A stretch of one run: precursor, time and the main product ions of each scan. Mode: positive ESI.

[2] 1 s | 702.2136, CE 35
strong (>30%): 355.063 370.992 428.948 444.848 666.559
medium (5-30%): 207.137 223.054 267.036 281.114 296.996 341.092 370.383 518.810 650.438 665.681
weak (<5%): 249.026 250.949 265.171 314.301 430.016 445.959 462.150 462.807 682.792 683.734

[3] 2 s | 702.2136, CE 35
strong (>30%): 267.159 341.095 355.074 356.036 370.898 371.944 428.940 429.987 444.999 445.837 666.929 667.622 684.294 685.454
medium (5-30%): 207.200 223.171 251.183 281.103 282.132 297.165 342.179 473.108 497.532 518.800 531.589 590.471 650.746 653.369

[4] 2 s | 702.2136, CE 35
strong (>30%): 373.046 429.082 430.067 431.040 446.253 668.515 685.572 686.451
medium (5-30%): 207.136 251.040 265.221 267.066 281.263 282.068 283.312 296.836 325.103 342.050 342.944 355.102 357.153 371.061 444.458 445.218 447.010 515.374 657.700 667.366

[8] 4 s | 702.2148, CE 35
strong (>30%): 355.150 370.881 429.000 444.842 666.720
medium (5-30%): 207.052 223.056 267.066 281.088 296.934 341.131 518.767 665.840 683.789
weak (<5%): 249.031 251.094 314.304 314.910 462.406 649.981 650.634 682.869

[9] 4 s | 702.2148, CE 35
strong (>30%): 267.059 355.158 356.215 370.940 428.900 429.984 444.972 445.999 667.274 684.639
medium (5-30%): 223.027 223.820 266.175 268.151 281.228 282.109 285.054 296.887 341.172 342.076 371.927 463.078 503.520 545.500 587.840 645.742 653.744 685.570

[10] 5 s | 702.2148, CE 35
strong (>30%): 341.062 357.130 372.904 428.950 430.034 431.035 444.943 446.084 447.050 668.437 685.216
medium (5-30%): 208.088 209.103 223.138 266.890 269.126 281.206 341.979 343.224 355.089 370.975 372.178 455.119 464.117 635.510 651.851 685.862 686.922

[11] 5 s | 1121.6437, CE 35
strong (>30%): 1010.514 1093.669 1094.716
medium (5-30%): 765.074 765.685 781.327 784.356 879.403 880.335 912.651 964.675 965.686 1011.537 1077.561
weak (<5%): 654.395 738.376 766.526 835.521 892.733 897.714 922.615 963.759 973.545 983.891 992.596 1002.491 1026.914 1078.647

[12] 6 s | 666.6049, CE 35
strong (>30%): 273.850 343.234 393.305 411.295 414.317 433.339 542.731 550.397 554.851 577.421 609.339 610.345 617.459 647.349 648.513
medium (5-30%): 311.286 336.393 397.313 448.480 476.401 480.470 497.351 573.302 599.416 631.162 635.371 646.577 649.140

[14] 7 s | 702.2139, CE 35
strong (>30%): 370.938 428.970 444.843 666.461
medium (5-30%): 207.157 223.115 266.984 281.113 296.868 341.160 355.082 518.842
weak (<5%): 249.014 250.997 314.245 462.401 650.438 665.528 683.934

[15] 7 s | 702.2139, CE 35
strong (>30%): 371.149 372.139 429.134 430.111 444.897 445.945 667.508
medium (5-30%): 224.044 251.192 267.067 268.186 281.092 296.933 297.977 325.112 341.129 342.063 354.848 356.163 387.162 503.283 602.945 635.226 642.515 650.500 653.226 684.476 685.206

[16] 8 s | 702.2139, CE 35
strong (>30%): 251.128 341.073 343.105 355.071 370.887 429.005 430.773 446.974 643.758 668.142 668.794 685.371 686.585
medium (5-30%): 208.239 267.144 269.213 280.749 299.069 342.297 357.246 372.761 445.996 509.486 520.900 580.107 615.532 658.093 667.430

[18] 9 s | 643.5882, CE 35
strong (>30%): 455.445 475.673 529.124 533.188 576.531 599.334 625.792
medium (5-30%): 196.129 323.179 365.306 389.098 392.054 453.461 460.679 495.529 545.487 585.339 589.244 602.554 624.978

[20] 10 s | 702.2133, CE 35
strong (>30%): 370.924 428.993 444.897 666.569
medium (5-30%): 207.107 223.093 267.083 281.098 296.961 341.104 355.049 430.024 444.284 519.031 665.694
weak (<5%): 251.123 313.971 446.014 462.176 502.863 518.361

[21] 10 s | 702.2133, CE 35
strong (>30%): 354.997 356.133 370.988 429.054 430.130 445.015 445.956 666.801 667.669 685.028
medium (5-30%): 208.144 223.206 224.123 267.212 268.076 281.157 296.841 297.801 340.927 342.107 353.427 372.021 436.840 516.229 622.347 635.133 642.355 651.861

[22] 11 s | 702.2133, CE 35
strong (>30%): 223.018 428.955 429.930 430.981 444.764 446.147 446.980 668.435 685.434
medium (5-30%): 207.090 267.053 281.108 283.244 297.159 341.041 342.211 343.010 355.295 357.116 370.934 372.059 372.901 435.906 473.385 499.592 642.504 652.646 686.494

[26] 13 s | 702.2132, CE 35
strong (>30%): 370.904 428.929 444.886 666.549
medium (5-30%): 207.037 223.103 267.070 281.118 296.987 341.052 355.079 518.937
weak (<5%): 249.033 251.028 265.124 284.922 314.372 429.905 446.031 461.819 649.869 650.554 665.179 665.790

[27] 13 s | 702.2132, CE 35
strong (>30%): 341.101 355.092 370.933 429.062 429.956 444.789 445.783 666.944 667.698
medium (5-30%): 206.993 223.088 267.050 268.016 281.167 282.203 325.192 342.076 356.216 371.845 428.353 502.946 519.854 643.374 651.679 653.219 682.749 683.876 684.753

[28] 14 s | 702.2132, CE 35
strong (>30%): 355.146 370.700 372.917 430.039 430.976 446.916 668.253
medium (5-30%): 209.208 222.953 251.012 265.017 266.916 269.081 281.115 282.176 340.946 343.036 357.067 358.745 444.911 446.241 521.321 640.353 654.521 655.476 668.968 685.190 686.331

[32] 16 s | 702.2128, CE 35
strong (>30%): 370.911 429.001 444.847 666.597
medium (5-30%): 207.126 223.050 267.069 281.173 296.873 341.089 355.133 518.767 665.912
weak (<5%): 249.016 250.976 265.131 313.821 314.733 650.379 683.245

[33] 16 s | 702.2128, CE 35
strong (>30%): 342.165 355.127 370.877 428.926 430.073 444.990 446.075 667.625
medium (5-30%): 223.076 266.962 281.230 282.130 296.897 298.037 341.173 356.068 372.019 441.510 497.087 503.012 590.279 639.571 653.508 666.575 670.959 683.373 684.670 685.356

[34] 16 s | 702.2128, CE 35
strong (>30%): 429.060 430.095 431.135 444.981 446.853 668.303
medium (5-30%): 223.160 251.177 267.077 281.141 297.001 340.915 343.152 348.297 356.365 357.189 370.831 372.092 373.096 461.694 572.291 652.492 669.144 684.989 685.785
weak (<5%): 401.387 503.143 659.548

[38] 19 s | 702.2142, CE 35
strong (>30%): 355.032 370.935 429.006 444.830 666.466
medium (5-30%): 207.065 223.137 267.020 281.159 297.146 341.062
weak (<5%): 249.073 250.996 265.095 314.334 325.023 429.992 462.332 503.139 519.020 650.585 665.207 684.285

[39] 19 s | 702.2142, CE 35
strong (>30%): 371.219 428.996 430.069 444.943 446.004 667.042
medium (5-30%): 223.163 249.199 281.102 282.249 296.969 297.987 341.118 342.116 355.172 356.066 370.240 372.092 423.212 519.065 520.076 542.987 548.415 651.050 653.266 667.732 684.524 685.469

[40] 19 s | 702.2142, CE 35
strong (>30%): 343.080 373.083 429.023 430.179 431.076 444.859 446.891 668.540 685.331
medium (5-30%): 281.158 299.082 341.073 342.261 355.046 356.210 357.283 370.818 371.803 437.856 445.983 491.673 504.535 519.960 521.253 615.442 643.088 667.469 686.434

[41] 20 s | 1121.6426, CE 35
strong (>30%): 879.540 1010.474 1093.617 1094.620
medium (5-30%): 738.202 765.413 784.521 912.676 964.478 965.608 1011.642 1077.663 1078.557 1092.602
weak (<5%): 605.281 766.261 781.567 835.532 880.356 911.995 913.595 932.563 948.568 987.637 992.049 992.748 1002.236 1023.733

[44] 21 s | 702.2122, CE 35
strong (>30%): 355.074 370.880 428.988 444.869 666.506
medium (5-30%): 207.040 223.109 251.136 267.044 281.188 296.884 341.086 518.778 683.603
weak (<5%): 265.154 284.938 314.363 325.148 358.725 372.014 430.065 445.810 502.886 650.647 665.463 667.639

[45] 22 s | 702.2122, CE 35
strong (>30%): 281.237 371.016 371.976 429.085 430.095 444.864 445.977 667.543
medium (5-30%): 207.135 252.288 267.176 268.046 282.251 296.955 297.839 341.117 342.245 355.036 356.192 428.444 503.257 643.709 644.509 651.405 653.345 666.239 683.735 685.336

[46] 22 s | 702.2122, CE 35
strong (>30%): 372.038 429.170 430.368 431.162 444.997 446.897 667.473 668.534
medium (5-30%): 267.099 281.041 297.041 298.831 341.048 343.077 354.977 357.138 370.942 372.923 433.159 445.784 503.340 599.467 637.187 643.489 645.538 684.476 685.313 686.727

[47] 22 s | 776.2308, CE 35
strong (>30%): 281.202 428.937 503.047 757.629
medium (5-30%): 267.152 325.142 341.077 355.230 371.028 387.293 397.358 427.178 459.319 470.874 519.292 523.544 529.463 617.158 648.379 656.718 657.667 659.287 661.571 715.745 717.342 730.458 732.981 740.249

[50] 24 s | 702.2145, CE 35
strong (>30%): 370.936 428.906 444.870 666.369
medium (5-30%): 207.054 223.144 267.073 281.027 296.901 341.050 355.068 518.790 650.185
weak (<5%): 249.114 265.156 314.303 325.005 429.948 462.540 682.603 683.645

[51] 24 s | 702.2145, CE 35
strong (>30%): 370.992 428.903 430.063 444.865 445.829 667.138
medium (5-30%): 207.081 208.231 223.193 224.118 267.030 268.175 281.036 297.095 342.212 355.106 356.127 372.057 399.284 487.575 514.017 589.944 639.506 658.542 661.716 667.831 684.313 685.822

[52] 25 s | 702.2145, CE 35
strong (>30%): 343.174 371.153 428.854 430.400 431.166 444.952 446.090 446.924 668.688 685.995
medium (5-30%): 266.814 282.151 283.174 297.068 340.838 341.944 355.054 357.008 372.102 372.906 432.161 519.091 640.700 643.637 653.369 654.319 667.394 672.467

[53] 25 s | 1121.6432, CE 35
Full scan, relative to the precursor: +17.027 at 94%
strong (>30%): 879.493 964.456 1010.558 1093.703 1094.609
medium (5-30%): 670.319 738.374 765.409 781.418 784.443 797.472 835.503 868.702 880.531 912.601 965.586 987.663 1011.598 1077.647 1078.539 1093.094
weak (<5%): 739.619 766.418 892.712 897.474 930.821 1008.717 1023.588

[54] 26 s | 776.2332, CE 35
strong (>30%): 280.984 370.862 429.010 445.103 502.843 739.973 740.819
medium (5-30%): 248.969 285.072 325.234 341.233 355.043 383.365 427.296 497.033 559.567 611.521 613.515 657.363 659.806 701.402 715.291 726.676 729.854 731.645 732.567 757.331 758.653

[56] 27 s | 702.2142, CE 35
strong (>30%): 355.115 370.903 428.981 444.815 666.489
medium (5-30%): 207.114 223.119 267.007 281.076 296.853 341.120 429.964 518.976 650.539 665.670
weak (<5%): 224.805 249.108 265.133 371.972 445.777 462.332 462.983 589.245 667.499 684.277

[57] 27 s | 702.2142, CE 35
strong (>30%): 281.168 371.949 428.892 429.976 444.778 445.973 666.442 667.584
medium (5-30%): 207.147 222.954 265.111 268.209 282.173 297.033 341.094 342.167 355.002 356.139 358.807 370.953 519.384 615.262 642.468 643.544 653.436 682.976 684.481 685.576

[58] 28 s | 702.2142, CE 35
strong (>30%): 343.003 370.956 373.041 429.225 430.444 431.276 446.882 668.335
medium (5-30%): 223.157 267.116 269.177 280.943 283.098 296.961 327.302 341.020 342.154 355.280 356.094 357.074 371.968 445.672 533.038 592.181 652.585 667.057 685.704 686.467

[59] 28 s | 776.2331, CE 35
strong (>30%): 281.089 341.072 355.091 370.938 429.107 502.982 740.221 740.888
medium (5-30%): 249.259 259.268 265.187 309.294 330.109 412.369 427.515 518.443 519.147 585.774 655.414 657.417 673.524 691.572 698.541 701.687 711.031 715.660 739.339 758.668

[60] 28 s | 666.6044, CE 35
strong (>30%): 554.232 609.584 610.307
medium (5-30%): 343.183 369.265 373.172 382.450 404.690 425.438 438.410 497.198 502.480 520.523 521.776 534.613 539.451 599.450 605.100 606.432 613.627 617.586 620.432 625.677 634.077 635.177 648.499 649.481 650.501

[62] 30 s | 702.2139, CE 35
strong (>30%): 370.837 428.972 444.960 666.612
medium (5-30%): 207.122 223.125 267.085 281.093 296.976 314.322 341.086 355.064 444.305 518.946 665.990
weak (<5%): 249.101 251.000 265.140 325.158 371.881 429.925 446.017 650.234 650.924 665.387 682.842 684.088 685.241

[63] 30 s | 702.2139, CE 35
strong (>30%): 428.962 430.022 445.922 667.468
medium (5-30%): 223.086 224.038 249.172 267.124 281.036 296.843 297.981 341.073 342.018 371.140 371.921 445.058 513.091 525.506 591.719 617.438 629.755 635.705 641.772 651.791 652.700 683.385 684.707 685.421

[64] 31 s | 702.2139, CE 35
strong (>30%): 428.927 429.990 431.073 446.878 668.326 668.962
medium (5-30%): 267.144 268.173 269.081 297.068 341.049 342.190 342.903 354.963 357.241 370.965 372.148 372.948 385.275 445.540 517.327 612.044 666.875 672.541 681.896 685.289 685.925 686.551

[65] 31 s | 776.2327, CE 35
strong (>30%): 281.173 354.990 370.721 428.961 502.845 740.053 757.572
medium (5-30%): 251.275 267.157 307.239 341.013 371.336 387.428 418.016 444.888 520.608 547.199 558.981 587.728 601.611 617.586 645.702 652.612 715.300 726.978 731.529 740.803 758.399

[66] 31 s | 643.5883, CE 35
strong (>30%): 355.190 387.185 459.700 469.124 615.668 625.585
medium (5-30%): 279.134 415.247 415.924 513.567 525.309 530.363 553.414 555.399 569.917 593.864 594.937 597.511 607.286 626.446 640.835
weak (<5%): 576.253

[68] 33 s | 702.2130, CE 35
strong (>30%): 355.160 370.958 428.968 444.842
medium (5-30%): 207.104 223.045 267.099 281.079 296.916 341.047 370.341 518.678 650.569 666.044 666.763
weak (<5%): 249.040 251.141 265.177 314.391 324.976 358.728 462.413 502.688 683.422 684.335

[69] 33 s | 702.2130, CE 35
strong (>30%): 341.067 355.037 371.031 371.879 428.869 430.012 444.903 445.974 667.380 685.543
medium (5-30%): 207.179 223.126 251.206 266.960 268.095 281.146 282.135 296.813 342.005 356.091 447.046 520.140 635.442 643.676 651.369 666.459 668.009 684.630

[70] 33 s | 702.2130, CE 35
strong (>30%): 371.148 429.005 431.019 447.038 668.469
medium (5-30%): 207.187 209.019 223.141 266.930 283.300 298.339 341.091 343.088 355.202 356.104 357.050 372.857 430.089 444.895 446.191 457.464 643.622 652.726 669.480 675.003 676.671 685.655 686.364

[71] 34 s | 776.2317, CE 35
strong (>30%): 267.092 281.142 341.028 370.910 429.109 502.694 518.583 740.457
medium (5-30%): 249.265 251.009 265.058 297.071 355.372 389.212 405.213 427.391 445.114 509.085 603.155 663.509 687.521 704.858 715.622 717.637 739.547 741.369 757.500 758.388

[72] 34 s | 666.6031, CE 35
strong (>30%): 453.249 554.594 565.264 576.307 609.375 610.306 630.586 648.496
medium (5-30%): 285.201 329.026 377.320 380.141 383.807 410.404 435.769 480.695 505.393 509.672 517.161 528.530 553.407 561.384 566.249 578.451 589.319 604.486 625.703 635.273

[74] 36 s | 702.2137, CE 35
strong (>30%): 355.099 370.867 428.942 444.855 666.500
medium (5-30%): 207.167 223.105 267.039 281.145 296.906 341.058 518.818
weak (<5%): 249.093 251.009 265.059 650.608 665.571 683.627

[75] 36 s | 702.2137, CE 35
strong (>30%): 282.179 341.155 356.145 370.844 371.905 428.976 430.054 445.932 667.251 684.921
medium (5-30%): 207.115 223.048 224.051 251.211 267.079 281.218 297.180 298.031 315.674 355.273 444.750 462.454 483.466 503.241 667.902 670.967 675.449 685.763

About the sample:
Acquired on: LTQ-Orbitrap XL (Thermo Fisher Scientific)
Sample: blank injection
Project: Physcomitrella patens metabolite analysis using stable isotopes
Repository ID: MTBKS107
